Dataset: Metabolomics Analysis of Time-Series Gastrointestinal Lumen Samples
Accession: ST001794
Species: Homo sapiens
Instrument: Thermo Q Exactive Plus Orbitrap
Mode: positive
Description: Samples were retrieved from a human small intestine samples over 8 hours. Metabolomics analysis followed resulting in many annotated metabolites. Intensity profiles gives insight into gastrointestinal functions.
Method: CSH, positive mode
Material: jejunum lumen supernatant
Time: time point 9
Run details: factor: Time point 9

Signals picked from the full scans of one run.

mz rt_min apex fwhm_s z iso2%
191.180 0.87 1.2e5 4 - -
337.236 0.87 1.1e5 4 - -
214.151 0.87 4.1e5 4 - -
376.307 0.87 1.8e5 3 - -
373.259 0.88 2.0e5 4 - -
298.275 0.90 5.5e5 4 1 -
214.110 0.90 1.9e5 39 - -
214.071 0.91 1.9e5 19 - -
327.080 0.91 1.8e5 4 - -
372.137 0.91 1.2e5 4 - -
542.326 0.92 6.6e5 6 1 -
396.312 0.93 1.4e5 5 - -
139.124 0.94 4.8e5 11 - -
220.935 0.94 3.3e5 46 - -
135.102 0.95 5.9e5 8 - -
421.292 0.95 1.8e5 4 1 -
350.894 0.96 1.3e5 26 - -
125.987 0.98 2.2e5 35 - -
236.223 0.98 1.1e5 3 - -
219.196 0.98 1.7e5 5 - -
198.179 0.98 1.6e5 3 - -
152.948 0.99 1.2e5 37 - -
198.177 1.00 2.5e5 14 - -
324.895 1.00 1.1e5 24 - -
200.202 1.01 1.2e5 4 - -
294.208 1.01 1.2e5 3 1 -
256.207 1.02 1.9e5 2 - -
139.124 1.03 4.5e5 7 - -
315.197 1.04 2.8e5 3 1 -
516.308 1.04 2.6e5 5 - -
422.328 1.04 2.2e5 4 1 -
337.259 1.04 1.9e5 5 - -
198.179 1.04 1.7e5 2 - -
370.228 1.05 1.1e5 4 - -
135.102 1.06 5.5e5 4 - -
372.312 1.06 2.0e5 4 - -
358.296 1.06 1.7e5 4 - -
438.216 1.06 1.3e5 2 - -
238.254 1.06 1.0e5 4 - -
267.173 1.07 3.3e5 4 - -
196.181 1.07 1.6e5 32 - -
365.137 1.07 1.2e5 3 - -
696.419 1.07 4.7e5 4 1 6
388.213 1.07 3.4e5 4 - -
546.348 1.07 2.7e5 3 - -
142.004 1.07 2.5e5 6 - -
566.324 1.07 2.2e5 3 - -
163.076 1.07 2.1e5 4 - -
701.374 1.07 2.0e5 4 1 -
343.155 1.07 1.4e5 3 - -
437.350 1.07 1.0e5 4 - -
140.069 1.07 1.0e5 7 - -
146.981 1.08 1.6e5 21 - -
542.324 1.09 1.9e5 4 - -
364.271 1.11 5.6e5 3 1 -
590.324 1.11 2.4e5 4 1 -
395.278 1.11 1.7e5 5 1 -
347.244 1.12 3.7e5 3 1 -
369.226 1.12 3.6e5 3 - -
279.233 1.12 1.0e5 4 - -
418.354 1.12 1.0e5 5 - -
139.124 1.14 4.6e5 7 - -
335.127 1.14 4.2e5 3 1 -
331.168 1.14 4.1e5 3 1 -
376.226 1.14 3.7e5 3 1 -
135.102 1.14 5.4e5 2 - -
214.147 1.14 4.8e5 10 1 -
350.268 1.14 2.1e5 3 - -
346.882 1.14 1.2e5 5 - -
328.286 1.15 7.0e5 4 1 -
214.036 1.15 3.5e5 6 - -
355.286 1.15 1.3e5 8 - -
310.275 1.15 1.0e5 3 - -
297.205 1.16 5.9e5 4 1 -
566.324 1.16 5.5e5 3 1 -
135.102 1.17 5.8e5 2 - -
701.375 1.17 4.9e5 4 1 7
532.350 1.17 1.1e5 3 - -
504.308 1.17 1.0e5 3 - -
214.030 1.18 3.6e5 7 - -
570.358 1.18 2.7e5 3 1 -
277.217 1.18 1.3e5 4 - -
196.162 1.18 1.3e5 35 - -
537.305 1.18 1.1e5 2 - -
269.249 1.18 1.3e5 4 - -
610.313 1.18 1.3e5 3 - -
538.460 1.18 1.1e5 4 - -
416.339 1.19 4.0e5 3 1 -
393.263 1.19 3.1e5 5 1 -
130.083 1.19 1.8e5 3 - -
353.270 1.19 1.8e5 6 - -
371.281 1.19 1.7e5 3 - -
196.160 1.19 1.6e5 35 - -
130.086 1.19 1.2e5 3 - -
466.295 1.20 6.3e5 4 1 -
478.295 1.21 1.8e5 3 - -
135.102 1.21 6.6e5 2 1 -
546.403 1.22 1.0e5 4 - -
214.100 1.23 6.8e5 17 - -
279.160 1.23 6.7e5 4 1 -
214.033 1.23 4.6e5 8 1 -
301.142 1.23 4.5e5 3 1 -
399.252 1.23 2.2e5 3 - -
502.376 1.23 1.3e5 4 - -
243.244 1.23 1.1e5 3 - -
458.350 1.23 1.0e5 4 - -
214.150 1.24 4.6e5 6 1 -
167.013 1.24 1.4e5 15 - -
158.035 1.24 1.1e5 11 - -
258.280 1.25 3.0e5 4 - -
295.228 1.25 2.3e5 7 - -
196.181 1.25 1.6e5 14 - -
135.102 1.26 5.8e5 4 - -
570.358 1.26 4.6e5 3 1 -
352.307 1.26 2.3e5 3 1 -
336.312 1.27 6.3e5 3 1 -
198.178 1.28 2.4e5 11 - -
214.071 1.28 2.3e5 14 - -
214.145 1.28 3.5e5 5 - -
332.332 1.28 2.1e5 3 - -
568.341 1.28 1.7e5 4 1 -
508.342 1.29 5.6e5 4 1 -
198.197 1.29 1.3e5 12 - -
228.106 1.29 1.2e5 46 - -
488.277 1.30 5.2e5 4 1 -
510.259 1.30 3.7e5 3 1 -
572.230 1.30 1.2e5 3 - -
135.102 1.31 5.8e5 14 - -
139.124 1.32 4.4e5 7 - -
214.036 1.32 3.4e5 5 - -
351.275 1.32 3.3e5 3 1 -
586.311 1.32 1.9e5 3 1 -
300.291 1.32 1.8e5 4 - -
124.083 1.32 1.7e5 3 - -
340.286 1.33 1.9e5 4 - -
298.275 1.33 1.1e5 6 - -
196.160 1.34 1.4e5 11 - -
282.281 1.34 1.1e5 4 - -
460.870 1.34 1.0e5 6 - -
471.381 1.34 1.0e5 3 - -
384.312 1.35 5.0e5 3 1 -
444.334 1.35 4.2e5 3 - -
312.255 1.35 2.1e5 4 - -
428.339 1.35 1.9e5 4 1 -
214.110 1.35 1.7e5 4 - -
317.210 1.35 1.7e5 2 - -
343.333 1.35 1.6e5 7 1 -
214.113 1.35 1.5e5 19 - -
213.228 1.35 1.3e5 11 - -
214.958 1.35 1.2e5 9 - -
214.064 1.35 1.2e5 5 - -
356.911 1.35 2.0e5 39 - -
488.360 1.35 1.4e5 3 - -
320.257 1.35 1.3e5 5 - -
383.281 1.36 1.1e5 4 - -
226.952 1.37 2.4e5 39 - -
445.337 1.37 1.1e5 4 - -
346.882 1.37 1.0e5 5 - -
196.162 1.38 1.3e5 5 - -
291.233 1.38 1.1e5 3 - -
336.291 1.39 1.2e5 4 - -
313.217 1.39 1.0e5 2 - -
205.196 1.41 1.0e5 2 - -
332.332 1.41 3.9e5 3 1 -
568.339 1.41 3.4e5 4 - -
672.419 1.41 1.8e5 3 - -
677.374 1.41 1.3e5 1 - -
139.124 1.42 5.1e5 11 - -
576.282 1.42 2.9e5 5 - -
554.396 1.42 2.4e5 2 - -
698.436 1.42 1.8e5 3 - -
648.282 1.42 1.3e5 5 - -
602.276 1.42 1.2e5 5 - -
578.284 1.42 1.2e5 6 - -
439.366 1.43 6.9e5 3 1 -
580.294 1.43 5.1e5 5 - -
799.985 1.43 2.9e5 4 2 -
518.824 1.43 2.6e5 4 - -
570.358 1.43 2.3e5 2 - -
1044.643 1.43 2.3e5 4 - -
1261.324 1.43 1.9e5 3 2 -
368.281 1.43 1.8e5 4 - -
515.314 1.44 6.5e5 4 2 -
762.983 1.44 4.8e5 3 2 -
1081.646 1.44 4.5e5 2 1 -
184.074 1.44 3.9e5 4 - -
129.578 1.44 2.4e5 5 - -
1029.630 1.44 2.3e5 2 - -
583.304 1.44 1.7e5 4 - -
124.584 1.44 1.4e5 3 - -
124.587 1.44 1.1e5 4 - -
496.554 1.44 6.9e5 3 - -
214.032 1.44 5.0e5 7 - -
1508.992 1.44 4.8e5 3 1 -
499.408 1.44 4.5e5 2 - -
493.304 1.44 4.4e5 2 - -
1010.652 1.44 3.7e5 2 2 -
214.151 1.44 2.9e5 5 - -
599.442 1.44 2.8e5 4 - -
1017.691 1.44 2.5e5 2 - -
158.024 1.44 1.4e5 3 - -
540.380 1.45 3.7e5 4 - -
142.004 1.45 3.3e5 27 - -
796.976 1.45 3.2e5 3 2 -
526.306 1.45 2.9e5 3 2 -
304.183 1.45 2.6e5 4 - -
497.400 1.45 2.4e5 4 - -
581.298 1.45 2.3e5 3 - -
140.998 1.45 1.3e5 3 - -
1071.619 1.45 1.1e5 3 - -
496.128 1.46 4.9e5 2 - -
1039.675 1.46 3.9e5 4 1 -
535.301 1.46 2.7e5 5 - -
129.581 1.46 1.5e5 4 - -
544.340 1.47 5.1e5 5 1 -
654.299 1.47 2.3e5 6 - -
214.030 1.48 4.0e5 5 - -
214.106 1.48 2.9e5 9 - -
214.071 1.48 2.2e5 13 - -
149.024 1.48 1.9e5 11 - -
196.180 1.48 1.6e5 5 - -
418.354 1.48 1.1e5 2 - -
510.277 1.49 2.7e5 3 1 -
476.277 1.49 1.4e5 2 - -
395.279 1.49 1.3e5 3 - -
214.113 1.49 1.2e5 7 - -
716.270 1.49 1.1e5 7 - -
508.342 1.49 1.0e5 2 - -
183.139 1.50 1.1e5 3 - -
198.196 1.50 1.1e5 3 - -
297.244 1.51 5.6e5 4 1 -
342.302 1.51 5.3e5 4 1 -
539.321 1.51 2.0e5 3 - -
319.226 1.51 1.6e5 3 - -
329.212 1.51 1.3e5 2 - -
302.307 1.51 1.0e5 6 - -
279.233 1.52 3.8e5 4 1 -
534.366 1.52 2.5e5 3 - -
305.249 1.53 1.4e5 7 - -
196.162 1.55 1.5e5 7 - -
623.319 1.55 1.1e5 3 - -
135.102 1.56 6.2e5 5 - -
601.337 1.56 3.1e5 4 1 -
583.327 1.56 2.9e5 3 1 -
352.247 1.57 6.6e5 3 1 -
698.435 1.57 4.7e5 3 1 -
170.118 1.57 3.3e5 3 - -
448.292 1.57 2.8e5 3 1 -
172.134 1.57 2.4e5 3 - -
374.303 1.57 2.2e5 3 - -
417.370 1.57 2.1e5 3 1 -
431.386 1.57 1.6e5 2 - -
425.216 1.57 1.5e5 3 - -
135.081 1.57 1.2e5 3 - -
703.390 1.58 1.9e5 3 1 -
403.234 1.58 1.8e5 3 - -
153.092 1.58 1.6e5 3 - -
214.145 1.58 3.8e5 9 1 -
330.338 1.58 1.2e5 3 - -
560.313 1.59 1.3e5 2 - -
130.587 1.60 4.1e5 3 - -
130.590 1.60 2.6e5 4 - -
380.260 1.60 2.4e5 3 - -
606.311 1.60 1.9e5 3 - -
602.298 1.60 1.4e5 3 - -
381.263 1.60 1.3e5 2 - -
130.838 1.60 1.2e5 3 - -
612.327 1.61 3.4e5 4 1 -
634.455 1.61 3.3e5 3 1 -
680.315 1.61 1.5e5 4 - -
214.068 1.61 1.4e5 4 - -
674.298 1.61 1.0e5 2 - -
241.228 1.61 1.0e5 5 - -
434.019 1.62 1.1e5 5 - -
527.319 1.62 1.1e5 8 - -
548.373 1.63 3.1e5 3 1 -
147.081 1.63 1.4e5 3 - -
382.333 1.63 1.2e5 4 - -
530.407 1.63 6.8e5 3 1 -
165.092 1.63 6.3e5 3 - -
639.462 1.63 5.8e5 2 1 -
347.200 1.63 4.7e5 3 1 -
528.428 1.63 3.6e5 3 1 -
198.178 1.63 3.5e5 14 - -
142.004 1.63 3.4e5 14 - -
396.349 1.63 3.1e5 3 - -
340.286 1.63 2.8e5 3 - -
507.331 1.63 1.8e5 2 - -
412.344 1.63 1.7e5 2 - -
485.348 1.63 1.5e5 2 - -
435.253 1.63 1.4e5 3 - -
232.115 1.63 1.0e5 7 - -
470.386 1.64 6.3e5 3 1 -
410.364 1.64 3.7e5 4 - -
391.226 1.64 2.8e5 3 - -
214.071 1.64 2.4e5 4 - -
428.339 1.64 2.3e5 4 - -
532.340 1.64 2.2e5 3 - -
214.034 1.65 5.5e5 19 - -
526.316 1.65 4.7e5 8 - -
480.347 1.65 2.9e5 4 - -
291.233 1.65 2.0e5 2 - -
135.102 1.66 6.4e5 6 - -
427.268 1.66 2.2e5 3 - -
542.444 1.66 1.6e5 4 - -
450.344 1.66 1.5e5 2 - -
309.243 1.66 1.2e5 4 - -
196.180 1.67 1.6e5 4 - -
172.134 1.69 4.2e5 3 - -
417.370 1.69 2.0e5 2 - -
188.129 1.69 1.7e5 2 - -
399.252 1.69 1.7e5 3 - -
374.303 1.69 1.4e5 2 - -
352.247 1.69 4.8e5 3 - -
170.118 1.69 1.2e5 4 - -
431.386 1.69 1.1e5 2 - -
346.882 1.70 1.1e5 11 - -
438.299 1.71 2.8e5 3 1 -
214.030 1.72 2.7e5 3 - -
482.363 1.72 2.1e5 4 1 -
214.113 1.72 1.1e5 6 - -
214.064 1.72 1.0e5 3 - -
146.981 1.72 1.2e5 26 - -
391.226 1.73 5.4e5 4 1 -
422.313 1.73 2.5e5 4 1 -
450.344 1.73 2.1e5 3 - -
491.294 1.73 1.6e5 4 - -
269.137 1.73 1.2e5 3 - -
427.268 1.74 2.8e5 4 - -
443.240 1.74 1.5e5 3 - -
437.223 1.74 1.3e5 3 - -
505.210 1.74 1.3e5 3 - -
261.222 1.74 1.3e5 3 - -
139.124 1.75 5.6e5 31 - -
284.333 1.75 3.5e5 3 1 -
198.179 1.75 1.9e5 4 - -
214.145 1.76 3.5e5 5 - -
214.116 1.77 1.2e5 2 - -
214.068 1.78 1.4e5 7 - -
303.233 1.79 1.3e5 5 - -
441.321 1.79 5.2e5 3 1 -
449.301 1.79 2.1e5 3 1 -
366.302 1.79 1.2e5 4 - -
510.575 1.79 1.0e5 3 - -
600.327 1.80 4.2e5 4 1 -
127.587 1.80 4.0e5 4 - -
127.590 1.80 2.6e5 4 - -
548.314 1.80 1.7e5 3 - -
590.298 1.80 1.5e5 4 - -
127.838 1.80 1.1e5 4 - -
427.318 1.80 1.0e5 3 - -
214.149 1.81 4.6e5 4 1 -
214.030 1.81 3.1e5 1 - -
594.310 1.81 1.4e5 4 - -
304.228 1.81 1.0e5 2 - -
324.291 1.82 1.7e5 4 - -
304.301 1.82 2.0e5 3 - -
668.315 1.82 1.1e5 4 - -
196.162 1.83 1.3e5 18 - -
456.370 1.85 3.2e5 6 1 -
196.181 1.85 1.6e5 19 - -
468.311 1.85 1.6e5 4 - -
500.397 1.85 1.2e5 5 - -
298.348 1.85 1.0e5 3 - -
412.344 1.87 6.4e5 6 1 -
351.252 1.87 3.9e5 4 - -
340.286 1.87 3.1e5 6 1 -
427.268 1.87 2.1e5 3 - -
422.313 1.87 1.8e5 3 1 -
450.345 1.87 1.1e5 3 - -
472.365 1.88 6.0e5 6 1 5
368.318 1.88 3.1e5 6 1 -
345.241 1.88 2.6e5 6 1 -
516.391 1.88 2.1e5 6 1 -
135.102 1.88 6.5e5 4 - -
389.268 1.88 2.0e5 6 1 -
464.315 1.88 1.6e5 4 - -
508.379 1.88 1.4e5 4 1 -
411.312 1.88 1.3e5 5 - -
433.294 1.89 1.1e5 4 - -
326.380 1.90 6.4e5 3 1 -
214.150 1.90 4.1e5 5 - -
135.081 1.90 2.0e5 4 - -
198.179 1.90 1.8e5 3 - -
251.048 1.90 1.1e5 2 - -
216.924 1.92 1.6e5 22 - -
346.882 1.95 1.3e5 9 - -
313.215 1.95 1.3e5 4 - -
380.338 1.95 1.2e5 3 - -
292.286 1.95 1.3e5 3 - -
252.047 1.95 1.2e5 6 - -
275.259 1.96 2.5e5 3 - -
530.350 1.96 1.7e5 3 1 -
320.317 1.96 1.5e5 4 - -
125.108 1.96 1.4e5 19 - -
319.286 1.96 1.2e5 3 - -
336.312 1.96 1.2e5 4 - -
502.318 1.96 1.0e5 3 - -
135.102 1.97 6.2e5 7 - -
367.226 1.98 3.6e5 4 - -
